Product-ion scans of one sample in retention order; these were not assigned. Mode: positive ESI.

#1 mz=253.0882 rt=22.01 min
m/z | Intensität
236.1993 | 20
235.1607 | 100
234.2069 | 36
225.2852 | 4
217.2587 | 13
211.0860 | 44
207.1715 | 6
197.1619 | 9
196.1982 | 20
195.0753 | 35
193.9325 | 4
193.0665 | 28
179.1373 | 8
169.0311 | 5
165.1024 | 5
153.0808 | 3
151.0734 | 18
141.0966 | 3
139.1020 | 3
138.0791 | 3
137.0958 | 9
134.9969 | 3
123.1195 | 7
111.0114 | 10
109.0958 | 7
96.0435 | 4
95.1235 | 4
59.0815 | 16

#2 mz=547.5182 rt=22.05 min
m/z | Intensität
547.5156 | 2
530.4727 | 2
529.5204 | 2
281.0283 | 1
280.2363 | 100
268.2369 | 43
263.1899 | 18
251.2065 | 2
245.1682 | 8
233.1416 | 1

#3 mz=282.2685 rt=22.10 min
m/z | Intensität
265.2623 | 74
264.2663 | 100
263.2896 | 5
247.2540 | 35
246.2635 | 42
225.2757 | 2
222.2393 | 4
198.1568 | 2
185.1878 | 3
184.1482 | 3
171.1737 | 3
170.2202 | 3
166.2117 | 2
165.1687 | 3
164.1444 | 2
163.0901 | 2
157.1339 | 2
156.0830 | 2
151.1003 | 3
150.1069 | 2
149.1278 | 2
142.1711 | 2
137.0559 | 2
135.0728 | 2
128.0799 | 2
123.0673 | 2
114.1420 | 2
109.0885 | 2

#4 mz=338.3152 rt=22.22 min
m/z | Intensität
322.1383 | 9
320.3516 | 100
306.3687 | 5
303.3552 | 20
302.3050 | 8
294.2529 | 6
293.3097 | 5
282.3245 | 21
281.1896 | 8
280.2961 | 14
277.8535 | 7
274.1896 | 5
268.2729 | 17
264.2288 | 14
253.1622 | 10
251.3056 | 6
242.2213 | 6
240.2327 | 29
237.2047 | 9
212.1061 | 8
210.1427 | 6
200.0811 | 7
195.1093 | 4
184.1810 | 5
177.1823 | 5
170.1629 | 5
162.2104 | 6
135.0370 | 5

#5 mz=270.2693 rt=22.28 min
m/z | Intensität
253.2158 | 100
252.2285 | 41
251.2792 | 2
235.2185 | 58
234.2112 | 22
233.2918 | 6
214.2625 | 2
213.2691 | 2
200.2474 | 2
199.1839 | 2
185.1818 | 2
179.1198 | 2
171.1782 | 3
165.1264 | 2
164.1716 | 3
157.1028 | 2
153.1086 | 2
151.1577 | 2
150.0782 | 2
143.1414 | 2
139.1294 | 2
138.0696 | 2
137.0532 | 3
136.1311 | 2
129.0846 | 2
128.1212 | 2
126.0771 | 2
124.0143 | 2

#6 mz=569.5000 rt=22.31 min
m/z | Intensität
561.4354 | 9
553.3862 | 18
552.4888 | 51
551.4482 | 81
547.3792 | 11
534.4273 | 7
533.4830 | 25
525.2638 | 14
511.4938 | 37
509.3038 | 41
508.6129 | 7
497.9713 | 11
493.4091 | 14
488.1746 | 13
487.2976 | 11
485.1434 | 21
484.4058 | 17
483.3814 | 100
467.1671 | 11
465.2542 | 54
453.4686 | 10
446.3279 | 8
302.3083 | 26
297.2619 | 12
289.9282 | 11
268.8343 | 9
195.0529 | 11
181.2052 | 8

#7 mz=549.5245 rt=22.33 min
m/z | Intensität
532.5196 | 13
531.4180 | 42
513.5065 | 4
503.3167 | 4
491.3868 | 9
490.1767 | 3
489.2595 | 14
487.3782 | 6
465.1692 | 3
464.2399 | 7
462.4235 | 4
461.5165 | 5
445.3078 | 5
444.2887 | 6
443.0945 | 4
419.3988 | 3
403.4083 | 4
282.2780 | 62
281.1703 | 100
280.2840 | 48
270.2202 | 19
269.2843 | 37
268.2520 | 21
265.2258 | 10
264.1952 | 12
263.2377 | 10
247.1701 | 6
246.2342 | 10

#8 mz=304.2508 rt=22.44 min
m/z | Intensität
287.2358 | 3
255.7676 | 2
220.1412 | 6
219.1385 | 6
202.1309 | 72
201.1276 | 100
174.0999 | 4
173.0957 | 5
159.0721 | 2

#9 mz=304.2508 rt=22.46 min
m/z | Intensität
288.0417 | 2
287.2651 | 100
286.2964 | 15
269.2153 | 20
259.2383 | 3
248.2603 | 2
245.2086 | 3
234.1862 | 2
222.2432 | 2
220.1092 | 5
219.0767 | 6
208.1434 | 1
205.1523 | 2
203.1947 | 11
202.0841 | 35
201.1155 | 79
199.1823 | 1
191.1688 | 2
189.1491 | 7
187.1147 | 1
177.1642 | 5
175.1349 | 2
173.1246 | 3
163.0660 | 3
149.1116 | 4
145.0562 | 1
123.1115 | 2
121.1095 | 1

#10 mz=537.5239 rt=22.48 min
m/z | Intensität
521.2711 | 3
520.2529 | 14
519.5349 | 16
505.3127 | 1
504.1624 | 5
501.4969 | 2
481.1551 | 1
479.4280 | 3
477.4591 | 8
463.4747 | 2
459.4929 | 1
452.2769 | 1
405.4633 | 2
365.4321 | 1
299.1994 | 1
281.0336 | 2
270.2600 | 60
269.2558 | 100
268.2546 | 61
253.2211 | 4
252.2979 | 4
251.2499 | 3
235.2594 | 3
233.2754 | 3

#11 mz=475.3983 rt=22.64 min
m/z | Intensität
461.4250 | 2
460.4121 | 19
458.4054 | 1
457.3823 | 5
419.2699 | 4
404.3832 | 1
403.3733 | 9
376.1867 | 4
364.2215 | 7
363.2733 | 100
348.2835 | 1
322.2561 | 3
321.2599 | 29
291.2272 | 1
209.0936 | 5

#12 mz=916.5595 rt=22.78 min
m/z | Intensität
637.3063 | 31
581.2435 | 100
525.1801 | 22
469.1181 | 2
393.0868 | 6
337.0244 | 2
263.2376 | 2
245.2264 | 1

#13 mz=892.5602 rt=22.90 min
m/z | Intensität
637.3058 | 32
581.2430 | 100
525.1798 | 21
469.1180 | 1
393.0866 | 6
337.0248 | 2
256.2636 | 13

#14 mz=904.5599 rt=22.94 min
m/z | Intensität
844.2686 | 1
637.3060 | 32
581.2433 | 100
525.1799 | 21
469.1199 | 1
393.0868 | 6
337.0245 | 2
268.2635 | 3

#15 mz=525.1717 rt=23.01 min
m/z | Intensität
471.1231 | 2
470.1227 | 22
469.1190 | 100
414.0602 | 2
413.0566 | 14
394.0915 | 1
393.0883 | 7
338.0286 | 2
337.0252 | 18
313.1213 | 2
295.1106 | 4
283.1104 | 5
240.0510 | 4
239.0477 | 38
227.0480 | 6
221.0372 | 1
175.0161 | 2
169.0768 | 2
159.0812 | 3
147.1175 | 2
141.0705 | 6
91.0543 | 1

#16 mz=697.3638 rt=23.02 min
m/z | Intensität
660.2892 | 1
659.2863 | 10
637.3055 | 18
612.3195 | 2
590.0364 | 1
582.2633 | 1
581.2430 | 100
577.5187 | 2
525.1789 | 30
469.1090 | 4
393.0872 | 8
366.1460 | 1
337.0254 | 3
331.9234 | 1
172.9667 | 1
171.1063 | 1
111.9395 | 1

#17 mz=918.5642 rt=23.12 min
m/z | Intensität
639.3312 | 100
638.3762 | 88
637.4113 | 33
583.2663 | 4
582.3080 | 4
581.2950 | 2
282.2207 | 3
281.1840 | 5
280.1966 | 6
264.1808 | 1
263.2181 | 1

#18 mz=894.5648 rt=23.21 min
m/z | Intensität
660.4152 | 1
659.3776 | 5
640.5015 | 1
639.3694 | 100
638.4171 | 87
637.4423 | 25
583.3096 | 3
582.3339 | 3
581.3505 | 1
257.2475 | 1
256.2430 | 1

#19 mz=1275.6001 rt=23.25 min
m/z | Intensität
639.3850 | 56
638.4024 | 100
637.3924 | 60
583.3209 | 21
582.3159 | 39
581.3288 | 29
527.3206 | 5
526.2486 | 15
525.2510 | 12
470.2325 | 2
469.1105 | 3
337.0413 | 1

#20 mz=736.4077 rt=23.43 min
m/z | Intensität
725.2341 | 13
722.0773 | 11
719.5248 | 31
718.5764 | 100
717.6672 | 31
701.6646 | 15
700.5060 | 26
692.3120 | 19
691.6249 | 15
676.7703 | 44
664.3629 | 12
662.3824 | 20
654.3533 | 20
651.3745 | 46
648.7319 | 17
638.5953 | 15
637.5168 | 26
633.1623 | 26
609.0287 | 11
605.7770 | 12
595.9324 | 14
551.7535 | 11
546.3578 | 11
531.3018 | 15
486.3694 | 13
481.4026 | 48
480.3378 | 25
184.0945 | 40

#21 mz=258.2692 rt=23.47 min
m/z | Intensität
220.2024 | 5
215.1936 | 10
201.1638 | 18
187.1672 | 16
173.1848 | 18
172.1417 | 9
159.0515 | 16
158.1201 | 12
145.0250 | 12
144.0368 | 11
136.1100 | 5
131.1273 | 14
130.0283 | 10
117.0244 | 21
116.0093 | 32
111.0826 | 6
103.0213 | 41
102.0350 | 69
100.1001 | 7
97.1172 | 8
89.0202 | 35
88.0272 | 100
86.0471 | 5
84.0600 | 5
83.0793 | 6
74.1045 | 8
72.0317 | 6
71.0320 | 6

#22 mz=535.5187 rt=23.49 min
m/z | Intensität
519.2455 | 4
518.3620 | 3
517.4916 | 11
503.1850 | 3
499.5250 | 2
477.4329 | 2
476.5738 | 2
475.3625 | 5
473.5098 | 1
461.4456 | 1
450.2992 | 1
447.4709 | 1
281.0598 | 2
280.2173 | 100
279.2310 | 29
278.2138 | 15
263.2198 | 7
256.2224 | 20
245.2455 | 4

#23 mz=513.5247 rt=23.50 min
m/z | Intensität
430.6632 | 5
380.8989 | 4
380.8589 | 4
258.2701 | 47
257.2669 | 100
256.2636 | 53
247.7328 | 4
235.9482 | 4
234.9161 | 4
208.8403 | 4
195.1057 | 4
128.9534 | 8
119.9066 | 4

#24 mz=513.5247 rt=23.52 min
m/z | Intensität
496.4097 | 1
495.4284 | 2
258.2260 | 55
257.2373 | 100
256.2408 | 57

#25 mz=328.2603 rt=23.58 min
m/z | Intensität
311.2836 | 19
310.3138 | 100
293.2508 | 2
286.2127 | 2
284.2993 | 4
283.2042 | 2
270.2249 | 2
269.1916 | 4
268.2706 | 16
267.2419 | 72
256.2767 | 4
255.2647 | 2
254.2692 | 2
253.2311 | 3
252.1424 | 3
251.1672 | 2
246.1323 | 2
243.0206 | 2
242.2126 | 4
229.2117 | 3
228.1671 | 7
214.2264 | 2
203.0528 | 2
196.1923 | 3
163.8981 | 2
137.1211 | 2
134.0256 | 2
87.9946 | 2

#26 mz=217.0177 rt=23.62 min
m/z | Intensität
199.0761 | 72
198.1707 | 6
189.0928 | 10
180.2258 | 2
176.0049 | 12
175.0882 | 34
173.0798 | 47
163.1884 | 2
161.2077 | 12
159.1906 | 3
158.0035 | 15
157.0323 | 100
155.1487 | 47
142.9366 | 3
141.9245 | 1
135.0480 | 10
133.1031 | 14
131.0495 | 3
125.9502 | 1
119.0363 | 1
115.0538 | 4
111.0521 | 5
104.1058 | 3
103.1102 | 3
95.0231 | 10
84.9147 | 2
83.0124 | 1
70.9641 | 2

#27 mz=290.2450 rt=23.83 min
m/z | Intensität
273.1524 | 32
272.2335 | 100
271.2099 | 59
262.2533 | 5
248.1616 | 6
247.2336 | 8
234.2271 | 6
233.1753 | 6
227.0283 | 9
220.1938 | 5
205.0659 | 7
201.1636 | 7
192.1529 | 6
191.1208 | 9
188.1581 | 4
187.2093 | 5
181.1537 | 7
178.1240 | 7
177.1425 | 10
175.1676 | 6
173.0638 | 4
169.0694 | 12
149.1418 | 11
148.1191 | 4
136.1666 | 4
135.0960 | 10
121.0715 | 7
81.1105 | 6

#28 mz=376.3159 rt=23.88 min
m/z | Intensität
376.3203 | 100
302.2458 | 1
302.1864 | 1
293.1860 | 1
128.9534 | 1

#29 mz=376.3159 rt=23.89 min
m/z | Intensität
360.1657 | 5
359.2031 | 23
358.2811 | 52
341.3924 | 5
334.2979 | 4
331.3900 | 4
330.3992 | 6
321.0574 | 33
320.0734 | 6
318.2594 | 6
316.3302 | 6
302.2228 | 38
293.2172 | 31
292.3060 | 4
291.0564 | 6
261.2935 | 4
255.3092 | 6
209.1743 | 9
192.1728 | 6
179.1871 | 4
151.1497 | 4
137.0741 | 5
130.9682 | 100
112.9558 | 38
97.0567 | 4
95.0862 | 10
85.0905 | 11
83.0799 | 12

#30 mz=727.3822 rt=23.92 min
m/z | Intensität
710.2454 | 11
709.4833 | 17
686.3404 | 4
684.1005 | 3
683.2619 | 5
671.4850 | 4
669.3708 | 100
668.5266 | 12
667.5532 | 9
666.3912 | 4
659.4051 | 5
655.4492 | 3
643.2682 | 4
642.1216 | 7
629.6478 | 8
611.3627 | 3
607.5140 | 3
597.2208 | 5
596.3605 | 3
572.4405 | 3
562.9267 | 3
526.2783 | 3
524.3999 | 3
472.2706 | 6
465.3353 | 6
461.2227 | 3
409.1815 | 3
355.2548 | 3

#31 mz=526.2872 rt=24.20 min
m/z | Intensität
526.2873 | 21
483.2451 | 5
470.1207 | 3
465.2350 | 100
239.0464 | 1
185.9901 | 4
184.0735 | 2
167.9798 | 27
124.9375 | 2

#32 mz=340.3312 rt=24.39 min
m/z | Intensität
324.9184 | 6
323.3268 | 21
322.2974 | 82
312.3315 | 100
308.2713 | 5
305.3645 | 9
304.2184 | 6
298.3102 | 16
297.2192 | 3
291.3544 | 15
284.2624 | 8
282.1696 | 3
281.2234 | 8
280.3203 | 19
273.2260 | 9
268.2568 | 6
267.2058 | 47
262.7252 | 4
256.1722 | 3
252.1167 | 3
242.1389 | 5
228.1275 | 4
194.1125 | 4
186.0289 | 8
182.9891 | 5
180.1162 | 3
172.0764 | 5
137.1350 | 3

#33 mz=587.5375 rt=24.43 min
m/z | Intensität
587.5424 | 100
570.5321 | 7
569.5601 | 13
568.8507 | 2
552.4747 | 2
543.5955 | 2
542.7164 | 1
541.5331 | 1
529.4357 | 3
528.3441 | 2
527.5048 | 5
526.8014 | 2
525.7009 | 2
513.4936 | 2
502.6611 | 3
499.4435 | 4
489.4479 | 2
475.5122 | 1
446.6787 | 4
445.3550 | 1
370.2840 | 2
369.2851 | 2
341.3141 | 2
306.3782 | 9
304.3120 | 2
289.2730 | 2
282.3087 | 6
251.2785 | 1

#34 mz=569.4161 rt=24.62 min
m/z | Intensität
552.4697 | 10
551.3555 | 31
539.2009 | 3
534.3398 | 4
533.4720 | 3
526.3470 | 3
525.3915 | 3
511.2739 | 3
509.3503 | 16
483.2575 | 3
481.3712 | 5
457.3907 | 3
453.4723 | 3
429.2991 | 7
423.4517 | 5
397.2771 | 3
381.2634 | 3
379.3159 | 2
353.3084 | 2
321.2907 | 2
288.8287 | 6
288.2282 | 100
286.3150 | 8
285.2542 | 3
284.2400 | 3
283.1607 | 6
267.1297 | 2
197.0975 | 2

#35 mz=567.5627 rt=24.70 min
m/z | Intensität
550.5270 | 12
549.3828 | 48
531.4714 | 3
522.5576 | 4
521.5561 | 6
509.2005 | 6
507.4377 | 29
495.4664 | 14
493.2859 | 4
451.4284 | 3
437.2472 | 5
435.2960 | 11
426.7325 | 5
425.7608 | 7
423.2952 | 4
407.2946 | 3
405.3253 | 4
395.3305 | 4
367.1625 | 3
365.3386 | 3
361.3186 | 4
353.2247 | 3
286.1457 | 21
285.2413 | 57
284.2094 | 100
283.2759 | 45
282.2762 | 15
249.0994 | 3

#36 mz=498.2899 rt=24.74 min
m/z | Intensität
488.8766 | 2
481.4358 | 6
480.4314 | 29
479.4500 | 7
462.4680 | 2
455.2600 | 2
454.4214 | 2
453.1594 | 2
442.3524 | 1
438.3902 | 4
437.4245 | 4
424.4244 | 1
409.3569 | 1
391.8531 | 1
384.3333 | 1
365.4141 | 2
357.4068 | 5
344.2823 | 2
343.3014 | 2
326.2967 | 1
304.3126 | 8
216.9831 | 100
184.1783 | 2

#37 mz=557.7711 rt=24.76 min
m/z | Intensität
541.4965 | 23
540.3898 | 87
539.3138 | 100
530.6476 | 10
527.4509 | 12
523.6189 | 11
521.2059 | 9
515.3896 | 18
513.3616 | 15
501.4691 | 11
499.2722 | 26
498.3495 | 17
497.3169 | 28
483.2484 | 26
469.3726 | 13
446.4862 | 8
427.3618 | 11
425.3718 | 17
417.4601 | 35
416.7498 | 27
411.3596 | 19
383.1613 | 11
371.1612 | 8
353.3094 | 10
325.1912 | 12
309.1618 | 9
255.1401 | 11
251.1169 | 9

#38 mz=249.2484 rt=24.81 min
m/z | Intensität
231.1991 | 83
207.2148 | 36
206.2630 | 18
193.2242 | 40
192.2149 | 47
179.1377 | 50
178.2014 | 45
177.1934 | 18
166.2033 | 42
165.1327 | 64
164.1106 | 67
153.1623 | 22
152.0979 | 32
150.0800 | 90
149.1625 | 34
138.1133 | 16
137.0232 | 46
136.0803 | 100
135.0943 | 49
124.1597 | 16
123.0803 | 37
122.0546 | 40
121.0453 | 16
110.1109 | 22
109.1224 | 16
108.0891 | 17
96.0442 | 27
95.0684 | 18

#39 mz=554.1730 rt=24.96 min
m/z | Intensität
545.2405 | 2
538.3682 | 2
537.5173 | 100
536.4303 | 63
535.5220 | 10
518.6520 | 3
498.4979 | 2
494.5593 | 3
493.4494 | 4
480.4206 | 2
465.5688 | 2
449.4284 | 6
421.4350 | 1
414.4265 | 3
413.4833 | 2
406.4261 | 1
371.0301 | 7
369.4065 | 7
343.4191 | 3
327.3377 | 3
325.1754 | 2
309.3201 | 1
299.2821 | 2
284.3561 | 6
282.3293 | 2
273.2112 | 2
272.2366 | 4
271.3277 | 4

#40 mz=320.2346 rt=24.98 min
m/z | Intensität
303.2529 | 65
302.3322 | 100
292.2187 | 12
285.3070 | 39
278.2756 | 7
277.2719 | 9
276.3198 | 15
274.3319 | 14
264.2583 | 11
262.2469 | 20
261.3171 | 14
260.2581 | 18
250.2356 | 8
246.9936 | 10
226.8085 | 7
217.1246 | 7
210.1875 | 8
201.0840 | 7
193.2408 | 8
191.2329 | 12
189.1239 | 7
177.2237 | 9
151.1416 | 22
149.0837 | 9
127.0796 | 7
123.1267 | 15
119.0758 | 7
95.0882 | 7

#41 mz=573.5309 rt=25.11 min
m/z | Intensität
564.2610 | 5
556.6290 | 30
555.4978 | 57
538.3403 | 6
537.5571 | 5
530.6521 | 5
529.8863 | 9
515.4152 | 7
514.4722 | 8
513.2153 | 19
511.3926 | 9
497.5138 | 7
489.1990 | 5
488.3974 | 13
467.3595 | 6
459.5207 | 7
456.3618 | 5
441.3942 | 7
434.1312 | 7
426.4074 | 17
425.4525 | 7
419.3816 | 4
401.3067 | 4
329.4018 | 5
328.2641 | 7
327.1963 | 7
304.2516 | 100
292.2645 | 23

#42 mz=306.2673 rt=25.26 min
m/z | Intensität
300.0293 | 17
289.3222 | 79
288.2955 | 91
287.2925 | 49
271.3246 | 27
246.2243 | 12
232.1658 | 21
231.1417 | 15
221.2057 | 31
217.2019 | 21
208.2061 | 9
205.2068 | 11
203.1061 | 13
189.1845 | 12
179.1125 | 8
176.2061 | 22
175.1728 | 48
166.1833 | 34
165.0808 | 100
163.1697 | 29
151.0524 | 33
150.1267 | 17
149.0339 | 36
136.0372 | 27
135.0040 | 68
123.0241 | 9
83.0821 | 19
81.1071 | 19

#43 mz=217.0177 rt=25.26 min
m/z | Intensität
217.0182 | 100
200.2283 | 1
199.0974 | 1
189.1260 | 1
189.0914 | 2
175.9838 | 1
175.1123 | 2
174.9715 | 1
173.0811 | 10
161.1324 | 1
161.0964 | 1
159.1169 | 1
157.0966 | 1
155.0705 | 16
147.1175 | 1
133.1017 | 1
129.0540 | 1
114.0914 | 2
111.0440 | 5
95.0856 | 1

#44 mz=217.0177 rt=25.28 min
m/z | Intensität
199.8170 | 3
199.0552 | 45
198.1936 | 4
197.1628 | 1
189.1373 | 7
175.9866 | 8
175.0883 | 11
173.9530 | 3
173.0890 | 68
163.0834 | 2
161.0531 | 5
160.0218 | 3
159.0956 | 4
157.8960 | 5
157.0783 | 100
156.0952 | 6
155.0503 | 43
147.0746 | 2
144.1406 | 3
135.0685 | 3
133.0017 | 2
129.0935 | 5
115.1122 | 4
111.1046 | 8
107.0725 | 2
95.1071 | 8
88.9872 | 1
85.0756 | 5

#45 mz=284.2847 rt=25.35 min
m/z | Intensität
267.1828 | 11
266.1998 | 100
249.1581 | 6
248.2054 | 58
227.1642 | 2
213.1591 | 2
199.1476 | 3
192.1208 | 2
185.1449 | 2
178.1121 | 2
171.0900 | 2
170.1257 | 1
164.0854 | 3
163.0935 | 2
157.1359 | 2
156.0814 | 2
152.0747 | 2
150.1313 | 3
149.0700 | 2
143.0584 | 2
142.0446 | 2
138.0408 | 1
137.0346 | 2
136.0461 | 2
128.0213 | 2
114.0545 | 2
97.0770 | 2
95.0437 | 2

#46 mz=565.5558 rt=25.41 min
m/z | Intensität
548.5674 | 1
547.6107 | 1
284.2563 | 52
283.2744 | 100
282.2682 | 52
267.3114 | 2
266.2465 | 4
265.2497 | 2
249.2091 | 1
248.2220 | 4
247.2180 | 2

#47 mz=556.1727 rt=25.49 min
m/z | Intensität
547.4427 | 7
539.5461 | 63
538.4577 | 100
537.4444 | 18
528.5309 | 5
521.4147 | 8
520.4965 | 9
513.4133 | 46
512.0474 | 13
497.3108 | 13
496.2657 | 15
495.4667 | 15
493.2782 | 8
471.4351 | 11
451.3671 | 5
426.3248 | 5
421.8916 | 8
373.1696 | 16
372.1834 | 10
371.2130 | 11
362.3962 | 8
355.1468 | 5
345.3853 | 5
326.2184 | 5
311.3499 | 5
283.1744 | 5
274.9948 | 6
241.7394 | 7

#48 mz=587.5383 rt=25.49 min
m/z | Intensität
556.7106 | 5
532.2658 | 11
531.2634 | 100
425.0969 | 6
283.8691 | 8
245.8452 | 6
197.8211 | 6
128.9538 | 14

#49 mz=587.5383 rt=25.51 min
m/z | Intensität
578.8253 | 4
571.8872 | 7
570.5724 | 17
569.4941 | 27
551.3492 | 4
545.4162 | 5
544.3499 | 3
543.2881 | 6
532.3394 | 37
531.3395 | 100
530.5577 | 32
529.5157 | 9
527.5065 | 13
513.3150 | 3
511.5966 | 4
505.2850 | 3
502.3867 | 8
499.3782 | 9
487.7582 | 3
483.1867 | 5
467.2705 | 3
447.2610 | 5
440.3940 | 4
392.2629 | 4
367.0589 | 4
317.7816 | 4
306.3434 | 7
269.1682 | 4

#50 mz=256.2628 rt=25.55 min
m/z | Intensität
239.2008 | 53
238.2045 | 100
221.2103 | 20
220.2399 | 40
219.2289 | 6
214.2466 | 4
210.1733 | 3
199.2520 | 3
197.2151 | 6
196.2412 | 6
165.1216 | 3
163.0430 | 5
157.1220 | 2
150.1633 | 4
149.1392 | 4
143.1563 | 4
142.1172 | 5
138.1175 | 3
136.0525 | 4
130.1366 | 2
129.0961 | 3
128.0835 | 5
126.1231 | 3
116.0205 | 4
112.0993 | 3
102.0652 | 12
98.1268 | 4
88.0432 | 14

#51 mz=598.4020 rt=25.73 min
m/z | Intensität
581.4068 | 15
580.7244 | 7
579.6015 | 1
525.3184 | 5
524.5715 | 2
220.0824 | 75
219.1029 | 100
204.1483 | 2
203.0864 | 4

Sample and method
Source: Homo sapiens
Acquired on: LTQ Orbitrap Velos
Run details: treatment: MERS-CoV expressing RFP infection; method: lipidomics, positive mode; material: Calu-3 2B4 cells; time: 12 hours
Dataset: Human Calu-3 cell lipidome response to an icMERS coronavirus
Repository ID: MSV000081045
